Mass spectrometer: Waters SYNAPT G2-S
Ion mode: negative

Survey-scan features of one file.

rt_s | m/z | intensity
593 | 429.188 | 3.9e4
593 | 134.894 | 9.0e3
593 | 745.438 | 5.1e3
593 | 457.309 | 3.4e3
593 | 136.891 | 3.2e3
601 | 222.839 | 4.2e3
608 | 355.152 | 2.3e5
608 | 353.157 | 8.8e3
613 | 381.167 | 1.5e4
616 | 200.857 | 1.3e4
616 | 238.833 | 4.7e3
616 | 201.857 | 3.0e3
616 | 306.819 | 2.8e3
621 | 100.934 | 1.3e4
621 | 369.167 | 1.1e4
625 | 433.324 | 4.7e3
629 | 144.923 | 1.2e4
649 | 383.183 | 1.6e4
658 | 387.150 | 1.5e4
661 | 307.154 | 7.0e3
661 | 468.961 | 3.9e3
681 | 433.053 | 7.4e3
686 | 265.145 | 9.0e5
686 | 333.130 | 1.9e4
686 | 553.273 | 5.0e3
686 | 184.983 | 2.8e3
689 | 295.154 | 4.4e3
697 | 297.149 | 4.7e4
745 | 425.356 | 5.5e3
765 | 339.180 | 3.5e3
770 | 491.349 | 8.3e3
770 | 518.957 | 5.7e3
798 | 248.958 | 1.6e4
798 | 293.175 | 6.4e3
798 | 321.169 | 6.4e3
798 | 180.972 | 6.2e3
798 | 321.206 | 4.2e3
798 | 325.179 | 3.7e3
798 | 275.165 | 3.0e3
798 | 383.203 | 3.0e3
802 | 311.164 | 2.1e5
802 | 279.160 | 3.5e4
802 | 112.985 | 1.6e4
802 | 379.149 | 1.5e4
802 | 316.943 | 1.3e4
802 | 377.155 | 4.3e3
802 | 183.011 | 3.6e3
805 | 309.169 | 5.7e4
805 | 102.933 | 3.0e3
810 | 304.910 | 3.0e3
814 | 116.928 | 3.1e4
814 | 168.988 | 1.4e4
814 | 117.928 | 3.9e3
833 | 145.930 | 1.0e4
833 | 352.849 | 3.5e3
